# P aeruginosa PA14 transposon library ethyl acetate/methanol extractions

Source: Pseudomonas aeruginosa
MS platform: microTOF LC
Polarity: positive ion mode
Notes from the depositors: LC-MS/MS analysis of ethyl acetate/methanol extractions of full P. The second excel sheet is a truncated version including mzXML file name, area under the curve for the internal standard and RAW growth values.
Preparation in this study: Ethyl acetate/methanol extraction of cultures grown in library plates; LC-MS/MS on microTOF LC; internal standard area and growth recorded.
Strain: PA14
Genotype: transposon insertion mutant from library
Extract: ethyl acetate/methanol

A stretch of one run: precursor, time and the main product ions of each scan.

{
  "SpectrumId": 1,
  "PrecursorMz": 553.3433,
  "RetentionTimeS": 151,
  "msms": [[141.102, 3], [147.077, 4], [167.084, 5], [183.151, 14], [184.109, 17], [186.087, 3], [195.080, 5], [211.144, 18], [212.104, 27], [213.113, 5], [220.140, 5], [229.155, 100], [230.155, 7], [239.142, 7], [244.169, 3], [245.112, 5], [267.126, 10], [307.115, 3], [308.170, 6], [309.145, 20], [325.189, 14], [326.183, 8], [343.197, 14], [344.188, 4], [423.206, 3], [429.185, 4], [440.255, 18], [537.310, 4]]
}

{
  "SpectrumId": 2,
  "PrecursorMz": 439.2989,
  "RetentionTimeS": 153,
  "msms": [[70.066, 11], [86.098, 6], [98.060, 5], [116.072, 2], [167.148, 3], [183.150, 36], [184.152, 4], [195.111, 3], [211.145, 25], [212.148, 2], [229.155, 100], [230.159, 10], [231.162, 2], [326.209, 69], [327.209, 10]]
}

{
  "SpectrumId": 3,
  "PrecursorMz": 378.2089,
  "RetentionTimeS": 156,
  "msms": [[70.064, 38], [86.097, 49], [87.056, 13], [115.053, 21], [125.069, 12], [156.105, 11], [157.059, 53], [167.084, 96], [175.072, 32], [183.152, 16], [184.108, 18], [194.083, 14], [195.080, 20], [201.130, 16], [203.068, 32], [212.101, 64], [229.155, 100], [230.161, 10], [239.139, 17], [254.114, 11], [264.131, 11], [300.124, 16], [301.127, 12], [309.146, 36], [310.154, 14], [316.142, 11], [326.174, 11], [354.157, 11]]
}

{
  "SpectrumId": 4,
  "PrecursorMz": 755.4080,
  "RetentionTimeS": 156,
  "msms": [[86.096, 3], [167.083, 7], [183.146, 3], [184.109, 12], [195.076, 7], [203.069, 3], [212.104, 65], [213.105, 6], [229.156, 100], [230.159, 15], [264.137, 3], [292.129, 3], [300.117, 3], [309.152, 11], [316.153, 8], [325.188, 3], [326.173, 3], [343.200, 6], [354.173, 3], [397.133, 2], [413.202, 6], [423.223, 5], [440.249, 58], [441.253, 13], [482.227, 3], [510.221, 3], [527.244, 5], [528.245, 2]]
}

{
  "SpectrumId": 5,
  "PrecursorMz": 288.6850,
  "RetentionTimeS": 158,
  "msms": [[68.053, 10], [70.065, 27], [76.007, 7], [83.062, 8], [86.101, 8], [93.045, 7], [95.063, 19], [110.073, 100], [111.071, 14], [120.084, 9], [121.042, 8], [131.059, 9], [141.102, 9], [145.105, 7], [146.082, 10], [149.086, 10], [155.099, 11], [166.067, 7], [178.135, 69], [179.135, 15], [180.144, 8], [193.134, 14], [202.103, 9], [208.081, 10], [223.157, 99], [224.155, 23], [251.152, 34], [252.198, 8]]
}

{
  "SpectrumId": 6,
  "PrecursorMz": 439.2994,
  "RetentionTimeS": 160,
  "msms": [[70.067, 8], [86.097, 15], [98.061, 3], [116.070, 7], [126.056, 3], [183.150, 100], [184.153, 10], [211.145, 85], [212.149, 10], [229.157, 18], [230.159, 2], [324.230, 5], [326.208, 10]]
}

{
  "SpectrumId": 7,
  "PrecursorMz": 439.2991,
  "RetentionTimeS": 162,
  "msms": [[70.067, 13], [86.098, 12], [116.071, 14], [117.078, 3], [126.059, 4], [140.147, 2], [183.150, 86], [184.154, 6], [197.158, 2], [211.146, 100], [212.148, 12], [213.153, 2], [229.155, 35], [230.160, 3], [255.169, 2], [324.226, 8], [325.239, 2], [326.210, 15], [327.209, 6]]
}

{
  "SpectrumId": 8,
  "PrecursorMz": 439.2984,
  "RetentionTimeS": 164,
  "msms": [[70.065, 6], [86.099, 7], [98.058, 8], [116.074, 15], [126.060, 3], [129.071, 4], [136.038, 4], [181.077, 4], [183.151, 84], [184.134, 6], [211.145, 100], [212.146, 15], [213.155, 4], [226.151, 3], [227.174, 6], [229.155, 44], [230.157, 5], [260.086, 5], [310.149, 4], [316.796, 5], [324.233, 9], [326.210, 23], [327.215, 5], [335.674, 4], [367.090, 3], [369.414, 3], [381.181, 4], [385.199, 4]]
}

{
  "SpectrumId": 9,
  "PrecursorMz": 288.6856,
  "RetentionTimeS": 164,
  "msms": [[70.068, 12], [83.061, 9], [86.096, 6], [93.043, 16], [95.056, 7], [110.072, 100], [111.077, 19], [113.119, 5], [116.070, 24], [120.081, 5], [134.082, 5], [137.066, 5], [145.005, 5], [155.098, 8], [156.069, 5], [166.124, 5], [175.063, 6], [178.135, 62], [179.137, 11], [181.109, 8], [183.150, 7], [189.107, 7], [191.066, 6], [223.156, 65], [224.162, 12], [251.161, 9], [252.159, 9], [263.137, 7]]
}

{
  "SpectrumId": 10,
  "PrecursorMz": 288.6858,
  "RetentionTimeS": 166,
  "msms": [[69.072, 5], [70.066, 6], [86.095, 6], [87.104, 5], [95.061, 6], [110.072, 100], [116.071, 26], [123.056, 6], [132.082, 6], [138.072, 6], [149.071, 6], [153.097, 7], [155.099, 5], [161.094, 6], [162.090, 6], [166.124, 6], [172.033, 5], [178.136, 53], [179.140, 5], [183.145, 5], [197.087, 6], [201.098, 8], [203.091, 7], [223.156, 53], [224.160, 18], [251.150, 25], [252.152, 10], [270.184, 7]]
}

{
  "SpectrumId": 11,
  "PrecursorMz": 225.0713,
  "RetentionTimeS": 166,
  "msms": [[115.964, 6], [128.048, 6], [130.039, 9], [152.046, 5], [153.046, 9], [170.062, 6], [171.051, 8], [179.062, 100], [179.896, 5], [180.064, 6], [184.966, 5], [196.095, 7], [197.064, 13], [207.062, 35], [208.063, 26]]
}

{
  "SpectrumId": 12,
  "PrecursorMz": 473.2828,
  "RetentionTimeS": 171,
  "msms": [[124.112, 11], [161.110, 7], [182.100, 7], [183.156, 8], [211.173, 8], [215.137, 7], [217.138, 5], [229.154, 100], [230.162, 17], [231.159, 11], [244.786, 7], [246.064, 6], [247.051, 15], [248.057, 12], [253.092, 9], [254.118, 12], [258.065, 12], [263.138, 7], [316.150, 7], [321.099, 14], [335.138, 8], [339.117, 9], [345.130, 10], [368.093, 6], [378.077, 8], [384.062, 6], [442.116, 8]]
}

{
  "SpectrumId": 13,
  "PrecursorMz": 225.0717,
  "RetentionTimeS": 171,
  "msms": [[102.036, 4], [105.039, 4], [116.046, 3], [120.049, 3], [120.958, 2], [147.054, 3], [148.061, 3], [152.051, 15], [170.061, 7], [171.055, 7], [172.050, 5], [172.912, 3], [178.037, 3], [179.060, 100], [180.063, 16], [181.078, 12], [197.069, 7], [207.055, 45], [208.067, 4]]
}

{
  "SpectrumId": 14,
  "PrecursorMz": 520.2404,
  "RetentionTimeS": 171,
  "msms": [[203.082, 16], [234.105, 16], [260.133, 15], [270.216, 15], [289.134, 15], [308.165, 15], [335.170, 17], [338.161, 28], [346.671, 20], [359.183, 18], [373.166, 16], [381.669, 22], [391.679, 46], [392.182, 28], [393.172, 27], [394.187, 54], [394.698, 40], [395.703, 16], [408.665, 15], [422.709, 25], [457.178, 15], [467.718, 15], [475.725, 100], [476.219, 60], [476.736, 26], [511.720, 18], [512.222, 15], [512.719, 22]]
}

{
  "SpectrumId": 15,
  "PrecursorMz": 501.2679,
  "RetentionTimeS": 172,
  "msms": [[70.062, 12], [116.073, 10], [136.081, 12], [155.084, 68], [172.108, 9], [183.143, 16], [204.138, 11], [211.147, 12], [213.088, 42], [217.132, 20], [229.103, 15], [230.117, 100], [233.138, 10], [241.090, 13], [245.129, 30], [252.136, 23], [261.120, 26], [301.185, 16], [302.162, 11], [329.178, 12], [337.223, 34], [338.224, 9], [365.212, 10], [387.201, 12], [390.186, 11], [399.198, 26], [408.190, 14], [476.258, 9]]
}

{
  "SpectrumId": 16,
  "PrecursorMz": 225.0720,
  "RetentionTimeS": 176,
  "msms": [[102.049, 4], [119.965, 3], [120.049, 2], [129.045, 3], [130.047, 3], [152.046, 4], [153.042, 4], [154.054, 3], [171.053, 9], [179.060, 100], [180.063, 15], [181.077, 3], [182.083, 3], [184.975, 5], [197.069, 11], [198.073, 6], [207.058, 30], [208.063, 5], [225.069, 17]]
}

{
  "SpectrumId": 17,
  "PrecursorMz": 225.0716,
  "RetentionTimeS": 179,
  "msms": [[128.051, 4], [151.046, 3], [152.049, 23], [153.045, 7], [155.044, 3], [156.974, 4], [159.070, 5], [170.066, 6], [174.989, 4], [176.984, 3], [179.062, 100], [179.191, 3], [180.065, 7], [181.078, 7], [196.080, 5], [197.073, 10], [207.057, 42], [208.049, 4], [225.068, 13]]
}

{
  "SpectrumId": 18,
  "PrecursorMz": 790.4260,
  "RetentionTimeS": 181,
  "msms": [[120.083, 6], [136.075, 12], [155.081, 10], [156.085, 8], [217.135, 17], [229.155, 71], [230.160, 6], [233.129, 21], [245.132, 11], [252.141, 6], [261.126, 26], [262.130, 5], [270.145, 5], [286.178, 28], [287.187, 4], [337.211, 5], [383.230, 100], [384.233, 21], [390.175, 8], [408.186, 7], [505.249, 5], [530.300, 20], [531.283, 5], [562.274, 5], [627.341, 7], [628.377, 5], [664.359, 5], [790.422, 19]]
}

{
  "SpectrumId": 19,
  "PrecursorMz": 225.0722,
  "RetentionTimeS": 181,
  "msms": [[120.049, 3], [129.075, 3], [152.048, 11], [153.044, 14], [154.046, 6], [170.054, 3], [171.066, 4], [178.037, 6], [179.060, 100], [180.061, 21], [181.078, 6], [182.083, 5], [183.082, 4], [188.109, 4], [189.072, 7], [196.086, 6], [197.073, 12], [198.078, 6], [206.073, 5], [207.055, 38], [208.054, 6], [209.090, 5], [212.063, 5]]
}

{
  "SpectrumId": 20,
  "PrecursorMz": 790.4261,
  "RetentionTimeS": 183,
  "msms": [[70.066, 4], [127.084, 6], [136.079, 8], [155.077, 16], [183.151, 3], [217.139, 6], [229.155, 52], [230.160, 6], [233.127, 16], [234.132, 4], [245.133, 6], [246.135, 4], [252.140, 5], [261.125, 12], [262.118, 4], [286.177, 33], [337.226, 4], [362.177, 4], [363.169, 5], [365.226, 5], [383.228, 100], [384.242, 13], [390.183, 4], [408.198, 11], [492.034, 3], [530.295, 12], [562.287, 4], [677.312, 5]]
}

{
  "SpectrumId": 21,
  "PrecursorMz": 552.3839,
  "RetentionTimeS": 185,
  "msms": [[70.066, 5], [84.044, 3], [86.096, 3], [116.067, 3], [126.056, 6], [171.081, 3], [183.146, 29], [184.152, 3], [211.144, 39], [212.155, 8], [217.133, 3], [229.155, 100], [230.156, 14], [247.155, 3], [278.220, 5], [292.165, 3], [301.145, 4], [306.210, 3], [324.238, 10], [325.233, 5], [326.201, 3], [366.138, 3], [378.015, 3], [378.164, 4], [399.669, 3], [421.283, 3], [439.292, 4], [552.384, 3]]
}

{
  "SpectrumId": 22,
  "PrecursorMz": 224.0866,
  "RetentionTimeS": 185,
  "msms": [[120.049, 3], [130.054, 3], [146.059, 3], [152.051, 11], [153.039, 2], [154.044, 3], [170.062, 3], [171.065, 3], [179.061, 100], [180.066, 32], [181.074, 3], [185.088, 3], [196.086, 2], [197.079, 2], [207.058, 47], [208.061, 5]]
}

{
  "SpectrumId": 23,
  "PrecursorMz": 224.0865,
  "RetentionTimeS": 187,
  "msms": [[128.048, 2], [152.052, 8], [170.063, 3], [171.054, 3], [179.061, 100], [180.064, 23], [181.074, 7], [182.070, 3], [196.086, 5], [197.073, 10], [207.056, 26], [208.059, 4], [224.084, 4]]
}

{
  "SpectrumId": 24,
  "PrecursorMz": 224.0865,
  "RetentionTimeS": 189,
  "msms": [[128.047, 3], [130.039, 4], [152.050, 9], [153.047, 7], [154.069, 3], [170.058, 5], [171.067, 2], [172.058, 3], [179.061, 100], [180.065, 21], [181.075, 9], [196.086, 2], [197.071, 6], [207.057, 33], [208.056, 12]]
}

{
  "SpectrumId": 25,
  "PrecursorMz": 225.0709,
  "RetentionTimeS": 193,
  "msms": [[97.957, 4], [119.993, 4], [146.059, 3], [152.050, 4], [155.068, 4], [158.973, 3], [171.056, 3], [176.975, 4], [178.037, 3], [179.061, 100], [180.060, 10], [181.072, 5], [197.074, 12], [198.099, 3], [207.054, 31], [208.057, 7], [212.063, 3], [225.069, 8]]
}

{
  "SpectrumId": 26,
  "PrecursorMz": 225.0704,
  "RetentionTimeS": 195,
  "msms": [[101.953, 5], [120.042, 4], [129.045, 3], [152.051, 22], [159.067, 4], [171.058, 8], [172.058, 4], [174.896, 2], [174.988, 3], [178.034, 6], [179.062, 100], [180.065, 15], [182.065, 2], [183.068, 3], [197.076, 12], [207.056, 19], [208.044, 2], [225.071, 8]]
}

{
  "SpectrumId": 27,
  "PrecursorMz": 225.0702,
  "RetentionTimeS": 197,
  "msms": [[102.914, 3], [128.048, 4], [152.050, 11], [153.050, 7], [171.059, 9], [174.988, 3], [178.032, 5], [179.060, 100], [180.063, 31], [181.087, 4], [184.966, 5], [197.065, 4], [207.056, 60], [208.059, 6]]
}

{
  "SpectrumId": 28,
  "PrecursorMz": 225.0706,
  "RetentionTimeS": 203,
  "msms": [[152.046, 9], [153.043, 3], [159.068, 2], [170.065, 4], [171.058, 4], [178.042, 3], [179.062, 100], [180.063, 13], [181.075, 3], [197.073, 8], [207.057, 24], [208.064, 2]]
}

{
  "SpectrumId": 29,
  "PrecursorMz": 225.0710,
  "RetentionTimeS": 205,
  "msms": [[152.049, 11], [153.047, 3], [170.066, 3], [171.061, 4], [179.061, 100], [180.063, 14], [197.074, 8], [198.073, 2], [207.055, 32], [208.062, 6]]
}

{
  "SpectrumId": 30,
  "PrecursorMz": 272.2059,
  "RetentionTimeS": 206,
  "msms": [[101.028, 7], [153.058, 7], [159.068, 13], [160.076, 6], [168.082, 9], [169.086, 9], [172.075, 15], [173.088, 6], [175.063, 10], [179.063, 13], [184.073, 13], [185.094, 11], [186.090, 10], [219.044, 8], [225.066, 10], [270.188, 24], [272.202, 100]]
}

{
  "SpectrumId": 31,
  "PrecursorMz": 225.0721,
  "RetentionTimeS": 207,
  "msms": [[152.050, 10], [153.045, 5], [170.062, 3], [171.057, 3], [179.062, 100], [180.063, 16], [197.071, 7], [207.057, 29], [208.060, 6]]
}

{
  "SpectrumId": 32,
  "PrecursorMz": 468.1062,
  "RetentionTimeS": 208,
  "msms": [[146.059, 8], [168.035, 8], [207.055, 41], [220.045, 6], [225.065, 12], [226.109, 7], [227.174, 9], [228.155, 8], [229.157, 6], [237.023, 8], [242.160, 11], [243.173, 7], [244.038, 7], [245.175, 8], [247.048, 100], [248.047, 5], [253.047, 46], [255.052, 8], [262.049, 11], [263.013, 5], [273.055, 9], [274.073, 8], [281.746, 7], [291.066, 9], [299.025, 7], [306.824, 8], [317.039, 16], [337.264, 7]]
}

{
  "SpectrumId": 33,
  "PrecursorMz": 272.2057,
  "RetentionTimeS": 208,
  "msms": [[159.068, 100], [160.076, 36], [169.086, 11], [172.077, 45], [173.088, 17], [176.078, 19], [179.055, 22], [184.073, 31], [185.079, 55], [188.065, 15], [198.084, 18], [207.053, 42], [209.989, 20], [210.100, 17], [225.065, 20], [252.170, 16], [256.174, 13], [266.020, 11], [270.184, 60]]
}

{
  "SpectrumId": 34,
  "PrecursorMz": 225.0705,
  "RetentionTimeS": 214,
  "msms": [[98.957, 6], [129.053, 5], [146.059, 5], [151.038, 5], [152.055, 5], [153.046, 8], [171.056, 5], [178.037, 5], [179.062, 100], [180.063, 28], [181.069, 5], [184.075, 6], [184.934, 8], [186.974, 6], [197.069, 5], [197.992, 6], [207.053, 22], [208.061, 14]]
}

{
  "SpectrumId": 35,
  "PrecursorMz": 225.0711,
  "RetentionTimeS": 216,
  "msms": [[117.976, 7], [126.968, 8], [128.055, 8], [130.039, 8], [152.049, 16], [159.061, 13], [170.057, 7], [171.056, 6], [179.058, 100], [180.062, 25], [184.079, 6], [197.075, 7], [198.072, 5], [207.053, 47], [208.054, 11], [218.978, 5]]
}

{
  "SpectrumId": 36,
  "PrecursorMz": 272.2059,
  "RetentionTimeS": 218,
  "msms": [[130.061, 10], [146.066, 21], [159.066, 74], [160.072, 22], [168.093, 8], [169.086, 23], [171.062, 11], [172.077, 40], [173.079, 11], [175.047, 11], [183.072, 12], [184.077, 35], [185.079, 25], [186.089, 36], [189.071, 23], [203.054, 12], [228.135, 12], [242.150, 11], [270.182, 100]]
}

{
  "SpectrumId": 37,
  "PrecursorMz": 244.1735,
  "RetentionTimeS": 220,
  "msms": [[89.036, 6], [92.062, 6], [116.968, 6], [118.066, 5], [120.083, 5], [130.068, 5], [145.059, 5], [146.062, 5], [147.065, 6], [156.093, 5], [158.058, 8], [159.066, 35], [160.073, 9], [162.058, 9], [168.080, 6], [172.078, 32], [174.083, 6], [175.068, 11], [176.069, 5], [183.073, 7], [184.077, 18], [185.085, 7], [188.065, 6], [214.119, 5], [228.136, 6], [232.080, 7], [242.150, 10], [244.171, 100]]
}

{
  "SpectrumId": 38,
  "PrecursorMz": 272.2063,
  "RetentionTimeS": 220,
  "msms": [[145.059, 13], [146.059, 9], [156.085, 7], [158.082, 9], [159.069, 100], [160.060, 8], [172.074, 29], [173.079, 8], [174.054, 11], [175.058, 21], [183.081, 9], [184.075, 70], [185.081, 46], [186.083, 15], [189.072, 11], [204.921, 10], [218.893, 9], [270.188, 77]]
}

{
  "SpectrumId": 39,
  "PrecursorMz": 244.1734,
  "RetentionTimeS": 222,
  "msms": [[92.062, 3], [130.068, 8], [132.075, 3], [144.070, 2], [145.059, 3], [146.066, 3], [147.065, 3], [158.060, 2], [159.068, 42], [160.070, 5], [161.078, 5], [162.058, 2], [168.077, 2], [172.074, 9], [173.080, 2], [175.074, 4], [177.077, 4], [183.993, 1], [184.076, 9], [185.079, 9], [186.081, 4], [196.068, 2], [200.105, 2], [242.153, 15], [244.170, 100]]
}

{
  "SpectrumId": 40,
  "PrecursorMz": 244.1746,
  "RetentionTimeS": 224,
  "msms": [[118.067, 3], [131.073, 2], [144.048, 3], [147.070, 2], [158.056, 10], [159.069, 100], [160.073, 12], [161.070, 4], [172.075, 35], [173.080, 19], [174.062, 3], [175.064, 5], [184.077, 15], [185.079, 13], [186.067, 3], [188.083, 3], [240.032, 3], [242.155, 10]]
}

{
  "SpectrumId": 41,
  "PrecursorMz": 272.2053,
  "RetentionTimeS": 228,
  "msms": [[131.059, 12], [144.070, 7], [145.067, 8], [146.066, 11], [157.082, 8], [158.062, 9], [159.071, 100], [160.073, 14], [163.962, 11], [168.085, 14], [172.079, 42], [173.076, 9], [174.045, 8], [175.067, 24], [184.077, 89], [185.083, 27], [186.090, 17], [188.074, 7], [200.105, 10], [226.128, 6], [227.126, 7], [228.136, 7], [235.110, 8], [255.206, 7], [270.188, 85]]
}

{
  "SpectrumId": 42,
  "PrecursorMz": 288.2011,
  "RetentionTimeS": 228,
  "msms": [[104.055, 3], [130.063, 3], [145.047, 4], [147.070, 3], [156.085, 8], [158.062, 4], [159.067, 51], [160.075, 15], [161.082, 4], [162.055, 3], [172.075, 11], [174.045, 6], [175.062, 15], [177.069, 4], [183.070, 12], [184.077, 18], [186.089, 7], [188.069, 5], [191.949, 3], [196.083, 4], [198.094, 14], [199.096, 5], [216.101, 3], [228.936, 3], [270.186, 100], [271.187, 25], [286.185, 19], [288.197, 41]]
}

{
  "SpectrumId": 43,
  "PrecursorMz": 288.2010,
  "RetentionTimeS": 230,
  "msms": [[132.043, 7], [140.044, 6], [147.067, 9], [158.061, 18], [159.072, 44], [160.076, 16], [161.037, 6], [162.054, 18], [172.075, 22], [174.887, 6], [175.066, 37], [176.066, 10], [183.073, 6], [184.073, 25], [185.079, 8], [186.062, 7], [192.975, 7], [198.089, 21], [199.097, 10], [200.111, 10], [212.110, 6], [230.095, 7], [254.159, 6], [268.177, 8], [270.184, 100], [271.188, 38], [286.182, 27], [288.197, 70]]
}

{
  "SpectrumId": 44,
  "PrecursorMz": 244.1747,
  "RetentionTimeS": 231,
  "msms": [[130.068, 3], [146.067, 2], [147.062, 2], [154.077, 4], [158.066, 2], [159.069, 80], [160.075, 15], [161.078, 3], [162.050, 2], [168.087, 6], [172.079, 11], [173.082, 7], [174.088, 2], [175.054, 3], [184.078, 9], [185.085, 7], [186.087, 4], [188.074, 3], [198.090, 2], [201.931, 4], [241.056, 2], [242.153, 16], [244.171, 100]]
}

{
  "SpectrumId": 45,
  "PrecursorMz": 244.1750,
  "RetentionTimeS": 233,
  "msms": [[106.080, 5], [131.071, 7], [154.077, 5], [158.058, 8], [159.068, 100], [160.072, 14], [161.077, 4], [162.131, 6], [168.081, 5], [172.079, 39], [173.086, 17], [174.045, 6], [175.059, 9], [176.066, 5], [177.952, 6], [184.077, 16], [185.082, 26], [186.058, 8], [187.044, 5], [188.074, 8], [198.081, 6], [242.156, 17]]
}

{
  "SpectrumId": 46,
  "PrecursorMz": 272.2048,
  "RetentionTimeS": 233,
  "msms": [[130.061, 2], [132.046, 3], [138.825, 2], [145.052, 5], [154.061, 2], [158.063, 2], [158.973, 3], [159.068, 28], [160.073, 7], [162.053, 2], [168.079, 3], [170.066, 7], [172.079, 13], [173.077, 6], [175.066, 9], [178.054, 2], [184.078, 29], [185.083, 11], [186.090, 4], [187.088, 3], [188.071, 2], [198.086, 3], [199.090, 3], [200.105, 2], [204.001, 2], [238.130, 2], [270.185, 37], [272.202, 100]]
}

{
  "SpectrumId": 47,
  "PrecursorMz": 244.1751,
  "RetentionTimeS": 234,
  "msms": [[92.044, 2], [130.066, 5], [134.068, 2], [143.070, 2], [145.079, 3], [146.062, 2], [147.068, 2], [158.060, 2], [159.070, 60], [160.079, 5], [161.078, 2], [162.050, 3], [166.067, 2], [167.075, 2], [168.079, 4], [169.908, 2], [172.077, 17], [173.079, 6], [175.065, 7], [176.063, 4], [177.077, 2], [184.075, 22], [185.082, 16], [187.097, 2], [200.114, 2], [214.101, 3], [242.153, 32], [244.173, 100]]
}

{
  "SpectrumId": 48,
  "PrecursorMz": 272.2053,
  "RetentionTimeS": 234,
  "msms": [[118.067, 2], [144.086, 2], [159.068, 59], [160.074, 13], [168.083, 5], [169.086, 3], [172.079, 21], [173.083, 3], [174.062, 2], [175.062, 4], [178.046, 2], [183.073, 3], [184.076, 47], [185.084, 22], [186.084, 12], [186.792, 2], [187.097, 2], [193.941, 3], [196.077, 2], [198.073, 3], [199.093, 3], [202.121, 2], [210.091, 3], [215.119, 2], [228.136, 2], [229.161, 2], [270.187, 28], [272.203, 100]]
}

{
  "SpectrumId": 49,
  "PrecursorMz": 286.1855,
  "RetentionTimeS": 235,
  "msms": [[83.083, 11], [128.063, 14], [131.044, 10], [147.070, 12], [158.058, 28], [159.067, 49], [160.076, 25], [162.055, 29], [169.086, 19], [172.082, 20], [175.060, 33], [176.075, 20], [177.043, 13], [179.964, 12], [183.066, 12], [184.079, 56], [185.085, 17], [186.060, 24], [188.072, 32], [198.093, 100], [199.101, 15], [200.103, 28], [212.101, 19], [224.884, 10], [226.090, 10], [240.149, 13], [270.185, 15], [284.202, 12]]
}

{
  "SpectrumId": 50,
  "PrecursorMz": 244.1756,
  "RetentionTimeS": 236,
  "msms": [[130.065, 3], [146.058, 2], [158.063, 3], [159.069, 79], [160.072, 9], [172.077, 18], [173.083, 4], [184.076, 3], [186.086, 2], [244.172, 100]]
}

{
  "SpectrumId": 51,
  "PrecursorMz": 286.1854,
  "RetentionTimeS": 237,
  "msms": [[94.067, 8], [114.971, 9], [129.053, 7], [139.073, 9], [142.066, 7], [146.064, 12], [147.070, 7], [155.060, 8], [159.068, 65], [162.058, 10], [169.078, 7], [172.076, 22], [173.088, 15], [174.079, 7], [175.061, 37], [183.079, 13], [184.075, 18], [186.068, 27], [196.077, 8], [197.078, 10], [198.093, 45], [200.081, 9], [212.110, 24], [240.134, 8], [268.177, 8], [269.923, 8], [284.202, 9], [286.183, 100]]
}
